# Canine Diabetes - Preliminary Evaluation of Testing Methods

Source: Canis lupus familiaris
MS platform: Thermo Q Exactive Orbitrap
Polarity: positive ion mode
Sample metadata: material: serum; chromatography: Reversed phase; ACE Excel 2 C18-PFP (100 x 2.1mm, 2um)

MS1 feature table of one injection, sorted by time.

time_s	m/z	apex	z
51	231.1334	9.1e5	1
51	266.1228	6.9e5	1
51	200.0226	4.5e5	-
51	182.1019	4.3e5	-
51	119.0696	3.5e5	-
51	172.9562	3.5e5	-
51	160.0342	2.8e5	-
51	117.5358	2.5e5	-
51	122.5279	2.0e5	-
51	137.0805	8.9e5	-
51	159.0619	4.0e5	-
51	211.0431	9.9e5	-
51	147.0649	9.7e5	1
51	134.0267	5.9e5	-
51	165.0754	2.8e5	-
51	247.1392	2.0e5	-
51	248.1118	1.8e5	-
51	335.0937	1.8e5	-
51	257.0735	1.2e6	1
51	147.0219	6.8e5	-
51	112.0503	5.7e5	-
51	235.0917	5.0e5	-
51	98.5119	2.4e5	-
51	374.1516	2.1e5	-
51	111.0802	2.0e5	-
52	246.1440	6.3e5	-
52	259.1394	5.2e5	-
52	89.0344	2.8e5	-
52	109.0282	1.7e5	-
52	139.5308	8.6e5	-
52	103.0501	7.7e5	-
52	143.5264	5.3e5	-
52	334.2324	5.0e5	1
52	88.0756	4.0e5	-
52	142.0861	3.2e5	-
52	198.0251	2.6e5	-
52	155.0340	2.5e5	-
52	100.0288	2.4e5	-
52	188.1023	2.3e5	-
52	199.0628	3.9e5	-
52	115.0391	3.4e5	-
52	146.0287	2.9e5	-
52	330.1384	2.2e5	-
52	92.5222	2.2e5	-
52	239.1361	2.1e5	-
52	200.0438	1.8e5	-
52	159.1126	4.0e5	-
52	157.5364	2.7e5	-
53	278.0797	1.4e6	1
53	87.0785	2.4e5	-
53	70.0125	8.5e5	-
53	81.5205	8.0e5	-
53	106.0860	4.4e5	-
53	216.0285	4.1e5	-
53	175.0710	2.5e5	-
53	143.1064	2.4e5	-
53	112.0617	2.0e5	-
53	90.0549	1.1e6	-
53	137.0708	5.5e5	-
53	152.1408	6.8e5	-
53	72.0551	4.9e5	-
53	285.1274	4.2e5	-
53	87.0785	3.2e5	-
53	175.1069	2.0e5	-
54	136.0423	1.2e6	-
54	207.1447	1.2e6	-
54	98.0575	5.5e5	-
54	104.0341	2.0e5	-
54	276.1182	1.1e6	1
54	81.5205	8.5e5	-
54	98.5120	3.0e5	-
54	143.9586	1.8e5	-
54	245.1347	8.5e5	-
55	89.0345	2.9e5	-
55	191.0383	1.9e5	-
55	70.0125	9.2e5	-
55	130.0862	3.7e5	-
55	231.1332	3.5e5	-
55	71.0240	2.2e5	-
55	142.0245	1.4e6	-
55	211.0432	9.1e5	-
55	128.5211	9.0e5	-
55	136.5071	3.0e5	-
55	360.1488	2.1e5	-
55	231.1446	2.1e5	-
55	127.0864	2.0e5	-
55	157.1221	1.9e5	-
55	249.1062	1.0e6	-
55	173.0917	9.3e5	-
55	143.0562	6.2e5	-
55	198.0183	2.9e5	-
55	86.0712	2.9e5	-
55	147.1124	2.7e5	-
55	191.1021	2.6e5	-
55	131.0815	2.1e5	-
55	134.5211	2.0e5	-
55	138.0547	1.0e6	1
55	206.0878	8.5e5	-
55	143.5263	7.2e5	-
55	137.5263	4.9e5	-
55	186.0869	3.0e5	-
55	243.0031	2.6e5	-
55	140.0289	2.3e5	-
56	123.5941	5.6e5	-
56	212.0999	2.8e5	-
56	274.0913	2.1e5	-
56	152.5841	2.0e5	-
56	158.0027	4.2e5	-
56	132.0036	2.6e5	-
56	155.0342	1.9e5	-
56	163.1095	9.2e5	-
56	141.0907	2.1e5	-
56	79.5195	1.8e5	-
56	81.5206	7.4e5	-
56	237.1803	7.3e5	1
56	118.0497	1.7e5	-
56	184.0939	1.2e6	-
56	176.0912	7.9e5	1
56	205.0812	6.5e5	-
56	88.0392	4.4e5	-
56	111.0391	2.4e5	-
56	161.8960	2.1e5	-
57	139.9631	3.8e5	-
57	102.0913	2.7e5	-
57	200.9954	2.3e5	-
57	110.0086	1.7e5	-
57	279.1908	5.8e5	1
57	166.0258	4.3e5	-
57	150.0140	4.1e5	-
57	108.5364	2.5e5	-
57	100.0392	2.3e5	-
57	121.0493	2.3e5	-
57	168.0321	6.2e5	-
57	210.0603	4.8e5	1
57	126.0219	2.7e5	-
57	100.0328	3.0e5	-
58	127.0500	1.0e6	1
58	138.0218	8.4e5	-
58	218.0450	5.8e5	1
58	247.1392	2.1e5	-
58	132.0655	9.2e5	1
58	186.9804	2.4e5	-
58	218.1126	1.8e5	-
58	178.5813	1.7e5	-
59	201.0614	4.2e5	-
59	115.0753	3.6e5	-
59	130.0336	1.8e5	-
59	143.0813	5.1e5	-
59	184.0714	3.5e5	-
59	121.0284	2.9e5	-
59	140.0229	1.7e5	-
59	109.5204	1.3e6	-
59	118.5257	6.8e5	-
59	143.0313	5.1e5	-
59	205.0015	5.0e5	-
59	210.0428	2.3e5	-
60	220.9739	3.0e5	-
60	100.5151	2.0e5	-
60	156.0417	2.9e5	-
60	221.1014	2.5e5	-
60	233.1238	3.9e5	1
60	116.9661	2.5e5	-
60	98.9842	2.7e5	-
60	226.0552	2.5e5	-
60	239.1230	2.1e5	-
61	142.0473	9.9e5	1
61	113.0709	3.8e5	-
61	158.9611	8.6e5	-
61	167.0124	5.6e5	-
61	166.0836	4.8e5	1
61	259.0048	2.5e5	-
61	186.9558	2.4e5	-
61	197.0530	2.1e5	-
61	175.0711	1.1e6	1
61	158.0446	4.2e5	-
61	176.9715	2.1e5	-
61	125.0233	2.0e5	-
61	136.5313	1.8e5	-
61	179.0481	1.8e5	-
62	139.9820	6.2e5	-
62	184.9851	5.5e5	-
62	192.0864	1.7e5	-
62	109.0317	3.9e5	-
62	125.0597	2.1e5	-
62	157.9736	2.0e5	-
62	148.0185	1.7e5	-
62	240.1337	7.4e5	1
62	120.9807	4.5e5	-
62	130.0862	3.1e5	-
62	120.0235	3.9e5	-
62	126.9980	2.0e5	-
62	122.0190	4.8e5	-
63	189.1230	1.2e6	1
63	125.0709	3.6e5	-
63	128.0705	1.2e6	1
63	102.0338	7.9e5	-
63	173.1646	6.0e5	1
63	146.0445	9.4e5	1
63	146.0809	3.6e5	-
63	143.0813	9.7e5	1
63	200.0970	7.0e5	2
63	116.5101	1.7e5	-
64	128.0191	4.0e5	-
64	128.0341	3.4e5	-
64	138.5995	4.9e5	-
64	205.0813	2.3e5	-
64	160.0965	2.2e5	-
64	148.0602	1.4e6	1
64	106.0499	3.2e5	-
64	117.5181	3.1e5	-
64	130.0079	2.8e5	-
64	130.0498	2.6e5	-
64	170.0419	2.0e5	-
64	99.0032	1.7e5	-
64	161.0918	5.6e5	1
64	179.0222	1.7e5	-
64	81.5206	7.1e5	-
64	108.0386	6.9e5	-
64	96.5309	5.5e5	-
64	129.0258	5.4e5	-
64	176.9846	2.5e5	-
64	99.0334	2.3e5	-
64	123.0259	2.2e5	-
64	87.5255	2.1e5	-
65	161.0117	8.4e5	-
65	126.0662	3.7e5	-
65	189.0730	2.9e5	-
65	295.0950	2.8e5	-
65	204.0864	2.0e5	-
65	172.0963	1.9e5	-
65	174.0869	2.0e5	-
65	139.5220	1.8e5	-
65	70.0126	9.1e5	-
65	214.1543	2.0e5	-
65	246.1082	1.9e5	-
65	249.1073	5.4e5	-
65	212.0889	3.2e5	-
65	252.0769	1.8e5	-
65	220.0686	5.2e5	-
65	230.0955	2.9e5	-
65	178.0529	2.4e5	-
65	162.0755	2.3e5	-
66	246.0898	3.5e5	-
66	180.0685	1.4e6	-
66	273.1110	6.1e5	-
66	202.0501	4.4e5	-
66	406.1615	4.2e5	-
66	160.0424	3.4e5	-
66	261.0941	1.2e6	-
66	319.1168	9.5e5	-
66	162.0501	6.0e5	-
66	218.0105	5.1e5	-
66	331.6504	2.6e5	-
66	101.0599	1.4e6	-
66	235.1649	1.2e6	-
66	100.0754	6.0e5	-
66	289.0841	1.8e5	-
67	202.0384	1.3e6	-
67	73.0778	5.1e5	-
67	335.0887	3.7e5	-
67	136.0481	2.9e5	-
67	120.0653	2.8e5	-
67	111.0440	2.4e5	-
67	100.5151	4.2e5	-
67	129.0908	2.4e5	-
67	231.0970	2.2e5	-
68	240.1338	5.9e5	-
68	144.1019	5.4e5	-
68	220.0489	2.1e5	-
68	121.0277	4.8e5	-
68	159.0760	3.2e5	-
68	220.9742	3.0e5	-
68	205.0018	7.1e5	-
68	255.0965	5.8e5	-
68	130.0334	3.1e5	-
68	123.0552	1.9e5	-
68	118.5254	8.1e5	-
68	143.0314	4.6e5	-
69	182.0783	8.9e5	1
69	130.0078	2.5e5	-
69	102.0548	1.2e6	1
69	132.0653	7.8e5	-
69	176.0910	2.0e5	-
69	180.0859	1.9e5	-
69	129.1019	7.2e5	1
69	122.0188	4.1e5	-
69	126.0663	2.2e5	-
69	288.1293	2.1e5	-
69	139.9821	6.4e5	-
69	158.0026	3.9e5	-
69	97.0284	3.9e5	-
69	120.0232	3.4e5	-
69	150.0140	3.1e5	-
69	135.9450	2.5e5	-
69	116.9665	2.3e5	-
69	132.0033	1.9e5	-
69	186.9557	1.9e5	-
69	128.0191	3.9e5	1
69	128.0815	3.4e5	-
69	126.9982	2.1e5	-
70	99.0031	1.8e5	-
70	242.1128	2.6e5	1
70	104.0706	9.0e5	1
70	126.0520	2.8e5	-
70	141.0737	1.8e5	-
70	176.1026	6.3e5	1
70	124.5257	4.3e5	-
71	151.0598	1.3e6	1
71	133.0495	7.8e5	1
71	168.0862	2.5e5	-
71	173.0918	3.8e5	-
71	140.0233	2.2e5	-
71	194.0478	5.0e5	-
71	100.0392	2.9e5	-
71	140.0317	8.5e5	-
71	146.0810	3.9e5	-
71	170.0419	2.6e5	-
71	223.1435	2.5e5	-
71	131.0700	2.0e5	-
71	188.0914	1.8e5	-
72	110.0123	6.8e5	-
72	76.0393	5.4e5	-
72	216.0175	5.0e5	-
72	265.0225	3.4e5	-
72	162.0757	2.4e5	-
72	203.1133	2.1e5	-
72	181.0082	1.9e5	-
72	188.0226	1.2e6	1
72	152.0016	8.8e5	-
72	170.0784	8.6e5	-
72	74.0235	8.4e5	-
72	165.0067	5.2e5	-
72	131.0273	3.5e5	-
72	174.0758	2.9e5	-
72	255.1081	2.6e5	-
72	185.9842	2.1e5	-
72	106.5247	1.9e5	-
72	201.0650	1.9e5	-
72	116.5283	1.8e5	-
72	219.1332	1.8e5	-
72	233.9815	1.2e6	-
72	187.1073	6.7e5	1
72	146.9962	6.4e5	-
72	205.1178	6.3e5	1
72	155.0283	5.8e5	-
72	119.5192	4.4e5	-
72	190.9633	3.9e5	-
72	99.5122	3.6e5	-
72	226.0375	3.5e5	-
72	110.9752	3.0e5	-
72	201.0066	2.8e5	-
72	151.0392	2.7e5	-
72	94.5151	1.4e6	-
72	143.0676	8.3e5	-
72	315.0181	7.4e5	1
72	153.0135	7.2e5	-
72	128.9857	6.2e5	-
72	149.5831	5.7e5	-
72	219.0170	4.3e5	-
72	225.0343	3.3e5	-
72	152.0679	3.3e5	-
72	177.0241	3.0e5	-
72	297.1549	3.0e5	-
72	85.5097	3.0e5	-
72	104.0220	2.8e5	-
72	178.1183	2.5e5	-
72	117.0250	2.4e5	-
72	176.0914	1.9e5	-
72	111.0202	1.8e5	-
72	236.0945	1.2e6	1
72	176.0294	8.3e5	1
72	90.0550	7.6e5	-
72	115.5301	7.1e5	-
72	85.0648	5.7e5	-
72	112.5257	5.1e5	-
72	258.0764	2.8e5	1
72	159.0135	2.4e5	-
72	198.0967	2.2e5	-
72	91.0389	2.1e5	-
72	171.0241	1.9e5	-
73	212.1024	1.1e6	1
73	244.1108	9.0e5	1
73	139.5309	8.9e5	-
73	260.1962	5.8e5	1
73	302.1202	5.4e5	1
73	256.0921	5.3e5	1
73	124.0337	3.4e5	-
73	237.0275	2.9e5	-
73	275.0080	2.1e5	-
73	92.0257	2.1e5	-
73	128.5246	2.0e5	-
73	251.0335	2.0e5	-
73	150.0216	1.9e5	-
73	134.1173	7.8e5	-
73	219.0968	4.3e5	-
73	132.1017	3.4e5	-
73	126.5363	3.1e5	-
73	156.1017	3.1e5	-
73	98.5120	9.8e5	-
73	113.9637	7.5e5	-
